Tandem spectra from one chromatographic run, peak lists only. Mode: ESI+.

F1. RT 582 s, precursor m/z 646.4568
81.0312 137; 101.0962 110; 117.0922 436; 159.1447 86; 175.1358 321; 186.1255 196; 233.1763 120; 244.1646 89; 247.8321 226; 256.9524 87; 273.1848 115; 305.8732 182; 337.1043 1000; 364.2477 93; 372.2417 91; 389.2588 127; 409.2719 199; 447.2788 118; 563.3782 94; 566.3715 91; 619.3121 84; 621.4106 151

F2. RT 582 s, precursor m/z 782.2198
87.0433 279; 101.0949 260; 117.0870 266; 186.1248 182; 287.1822 178; 305.8746 227; 313.1964 247; 325.2212 369; 351.2245 174; 389.2518 298; 447.2879 294; 467.3184 296; 496.3320 380; 525.3600 268; 554.8674 182; 583.3887 236; 612.9159 266; 679.4561 395; 737.5048 343; 779.5156 397; 780.5775 288; 782.2240 1000

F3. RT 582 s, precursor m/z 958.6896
87.0408 187; 117.0915 487; 157.1022 288; 186.1224 173; 197.1088 127; 291.2123 127; 313.1995 150; 337.0961 285; 447.2984 150; 465.3091 173; 505.3389 262; 563.3726 259; 621.4182 202; 677.4487 173; 679.4670 133; 737.4947 121; 795.5469 236; 873.0822 135; 950.1764 150; 955.7065 256; 956.2385 161; 958.6843 1000

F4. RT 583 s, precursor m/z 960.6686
117.0902 27; 244.1609 22; 271.1552 12; 337.0993 24; 387.2325 12; 429.2816 12; 447.3022 15; 563.3737 12; 564.3792 16; 621.4194 28; 679.4471 18; 737.4630 13; 738.5081 14; 795.5371 29; 853.5914 24; 926.9984 15; 957.1743 31; 957.3060 15; 957.6788 30; 958.1886 138; 958.6929 134; 960.6659 1000

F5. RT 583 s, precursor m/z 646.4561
81.0313 217; 99.0792 160; 101.0944 101; 115.0771 108; 117.0927 371; 175.1320 151; 215.1471 146; 244.1651 121; 248.1668 98; 267.1778 270; 273.1867 159; 305.8712 111; 313.1969 111; 331.2062 115; 337.1056 1000; 344.9033 98; 389.2489 144; 409.2693 163; 445.2751 174; 447.2931 212; 525.3508 106; 621.4152 167

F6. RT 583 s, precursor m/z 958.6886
157.1246 136; 175.1357 147; 337.1095 218; 389.2493 123; 430.2816 108; 447.2886 212; 505.3368 173; 563.3729 192; 621.4199 229; 679.4589 240; 680.4719 171; 737.5047 358; 738.4929 110; 795.5475 196; 796.5696 130; 853.5755 106; 911.6380 199; 955.6772 106; 956.6509 149; 956.9711 233; 957.1796 296; 958.6851 1000

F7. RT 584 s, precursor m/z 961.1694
117.0898 26; 175.1305 20; 244.1682 11; 302.2068 11; 337.1051 12; 505.3405 12; 563.3828 20; 621.4195 22; 679.4611 20; 737.4951 20; 738.5002 19; 795.5391 20; 911.6273 12; 957.1774 19; 957.6736 41; 958.1877 144; 958.3456 14; 958.6913 165; 959.1902 82; 959.5515 12; 959.6624 135; 961.1672 1000

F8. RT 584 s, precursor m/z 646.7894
81.0297 152; 117.0897 275; 175.1321 130; 186.1215 281; 215.1465 157; 228.8159 189; 233.1740 192; 244.1683 179; 247.8289 158; 248.1633 157; 255.1569 131; 286.8591 154; 305.8735 199; 331.2275 138; 337.1048 1000; 344.8971 223; 496.3326 189; 505.3346 281; 525.3503 168; 563.3740 233; 641.4396 133; 646.7950 210

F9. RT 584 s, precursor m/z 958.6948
87.0428 200; 115.0749 184; 117.0921 537; 186.1209 182; 389.2451 189; 505.3476 229; 561.3518 221; 563.3749 250; 621.4186 413; 679.4806 326; 737.5043 342; 795.5466 382; 796.5507 263; 853.5793 192; 854.5911 192; 872.5679 197; 873.0862 242; 911.6305 289; 912.6371 197; 956.2112 271; 957.1941 255; 958.6996 1000

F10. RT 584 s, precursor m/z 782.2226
87.0437 173; 99.0805 282; 115.0756 165; 117.0895 140; 159.1339 121; 175.1338 157; 215.1477 124; 438.2838 153; 438.7953 148; 447.2939 138; 467.3058 161; 525.3517 232; 563.3831 167; 621.4172 209; 679.4658 126; 737.4964 184; 738.5064 181; 776.5436 151; 779.5253 170; 780.2294 148; 780.5668 197; 782.2211 1000

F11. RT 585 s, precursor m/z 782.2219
87.0440 160; 99.0798 79; 117.0904 144; 157.1210 143; 186.1249 92; 233.1743 148; 235.1579 95; 286.8601 108; 409.2707 99; 447.2946 78; 496.3364 105; 505.3425 146; 525.3527 138; 525.8592 114; 679.4593 119; 737.4924 166; 775.2267 85; 776.5520 134; 779.5008 120; 780.2291 92; 780.5615 180; 782.2262 1000

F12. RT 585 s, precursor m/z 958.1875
87.0425 94; 115.0735 74; 117.0903 151; 157.1219 99; 175.1318 106; 186.1281 96; 244.1638 93; 313.2025 74; 337.0986 77; 389.2513 123; 447.2891 87; 506.3357 72; 563.3739 132; 621.4325 126; 679.4664 143; 737.5051 166; 795.5428 130; 796.5512 72; 853.5732 92; 899.2734 81; 911.6270 150; 958.1866 1000

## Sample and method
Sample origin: Homo sapiens
Acquired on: maXis
Sample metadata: material: feces
Study: Danone fermentation study
Tags: fecal, fermentation, fermented foods
